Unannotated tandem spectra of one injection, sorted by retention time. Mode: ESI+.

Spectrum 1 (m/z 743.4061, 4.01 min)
# S above 33% of base peak
743.4037
# M 8-33%
740.3958	740.8973	741.3987
# W below 8%
89.0593	111.0438	133.0846	155.0686	177.1108	199.0971	287.1479	305.1569	331.1745	349.1812	393.2110	419.2290	437.2349	481.2621	525.2885	569.3137	613.3403	741.9006

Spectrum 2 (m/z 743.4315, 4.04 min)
# S above 33% of base peak
89.0599	133.0846	177.1108	740.3950	740.8966
# M 8-33%
87.0424	137.0578	155.0686	175.0957	199.0944	221.1353	283.1747	331.1727	375.1967	415.2544	481.2588	525.2876	741.3970
# W below 8%
111.0448	131.0681	134.0869	437.2316

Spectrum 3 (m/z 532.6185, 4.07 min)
# S above 33% of base peak
530.6105	530.9457	532.6163
# M 8-33%
89.0576	133.0844	277.0959	349.1816	393.2100	437.2351	481.2628	525.2911
# W below 8%
177.1101	207.0508	217.0995	233.0696	251.0788	261.1274	305.1561	321.1217	435.2168	482.2637	526.2883

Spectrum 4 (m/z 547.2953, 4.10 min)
# S above 33% of base peak
545.2854	545.6214	547.2907
# M 8-33%
89.0594	133.0841	305.1556	349.1832	393.2105	437.2350	481.2613	525.2887
# W below 8%
144.0774	177.1118	207.0516	251.0811	261.1293	277.0949	321.1211	438.2442	482.2646	526.2974	530.6158

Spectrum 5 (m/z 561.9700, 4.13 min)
# S above 33% of base peak
559.9619	560.2956	561.9679
# M 8-33%
89.0593	133.0847	177.1111	349.1816	393.2076	437.2354	481.2622	525.2883
# W below 8%
111.0426	137.0625	217.1027	251.0793	261.1287	277.0956	305.1550	350.1828	438.2413	482.2661	526.2914

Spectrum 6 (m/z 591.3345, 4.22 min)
# S above 33% of base peak
345.1804	470.2643
# M 8-33%
343.1653	344.1714	471.2669
# W below 8%
89.0592	126.0904	133.0849	166.0859	346.1847	393.2080	437.2373	466.2336	468.2481	469.2526	481.2605	525.2878	569.3116	589.3134	589.6453

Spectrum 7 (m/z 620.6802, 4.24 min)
# S above 33% of base peak
540.0059
# M 8-33%
393.9698	413.9761	415.9723	455.9880	475.9922	477.9884	541.0089	558.0164
# W below 8%
133.0844	289.9424	331.9524	333.9511	351.9601	353.9531	373.9651	395.9626	457.9827	478.9865	559.0174	618.6599	618.9961

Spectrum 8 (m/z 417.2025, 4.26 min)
# S above 33% of base peak
292.1172
# M 8-33%
126.0896	232.0950	293.1203	417.2001
# W below 8%
108.0802	177.1130	180.0999	204.1006	218.0819	220.0959	233.0969	236.1259	250.1054	274.1064	291.1091

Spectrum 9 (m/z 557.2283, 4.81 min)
# S above 33% of base peak
557.2277
# M 8-33%
137.0566	285.1243	421.1722
# W below 8%
245.1259	258.0894	259.0948	278.1304	283.0956	286.1268	299.1361	406.1647	407.1588	408.1615	419.1551	420.1731	422.1766	433.1772	542.1954

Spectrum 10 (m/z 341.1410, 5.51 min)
# S above 33% of base peak
145.0270	147.0430	177.0541
# M 8-33%
119.0477	148.0489	165.0168	178.0576	195.0797	223.0759	255.1004
# W below 8%
117.0314	121.0638	131.0477	137.0564	146.0318	149.0575	151.0745	189.0558	219.0647	224.0845	240.0786	256.1053

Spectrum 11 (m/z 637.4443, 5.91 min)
# S above 33% of base peak
273.2198	301.2163	319.2249
# M 8-33%
255.2059	274.2244	320.2300
# W below 8%
139.1094	145.0992	191.1395	256.2102	283.2052	302.2288

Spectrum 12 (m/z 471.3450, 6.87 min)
# S above 33% of base peak
471.3469
# M 8-33%
189.1613	235.1616	317.2113
# W below 8%
133.0992	135.1178	175.1491	263.1634	425.3516

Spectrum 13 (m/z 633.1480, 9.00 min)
# S above 33% of base peak
633.1514
# W below 8%
287.0042	300.0632	355.0698	357.0635

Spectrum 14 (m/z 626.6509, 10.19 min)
# S above 33% of base peak
623.0331	624.0339
# M 8-33%
541.0086	559.0153	625.0358
# W below 8%
190.9016	331.9530	332.9578	393.9721	394.9713	413.9760	414.9699	415.9767	456.9839	475.9939	476.9973	477.9925	478.9920	540.0054	542.0087	560.0186	622.0326

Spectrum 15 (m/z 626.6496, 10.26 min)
# S above 33% of base peak
623.0313	624.0339
# M 8-33%
541.0071	622.0292	625.0327
# W below 8%
190.9010	247.9285	331.9533	393.9656	394.9773	415.9789	416.9720	455.9841	476.9973	477.9931	478.9944	540.0098	542.0105	558.0192	559.0192	560.0260	622.9517

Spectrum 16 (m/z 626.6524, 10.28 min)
# S above 33% of base peak
623.0317	624.0332
# M 8-33%
541.0094	625.0361
# W below 8%
190.8997	331.9539	393.9687	394.9693	414.9833	415.9751	455.9875	456.9926	457.9889	475.9955	476.9989	477.9858	478.9917	540.0063	542.0090	559.0208	560.0237	622.0336

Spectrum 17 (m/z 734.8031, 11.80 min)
# S above 33% of base peak
226.9498
# M 8-33%
158.9633	294.9369	362.9251
# W below 8%
90.9753	227.9559	228.9609	292.9644

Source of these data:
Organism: Homo sapiens
Acquired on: impact
Material: feces
Treatment: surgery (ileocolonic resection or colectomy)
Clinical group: ulcerative colitis
Dataset: SEED Grants - IBD Fecal
Keywords: GNPS, IBD, Fecal, Metabolomics
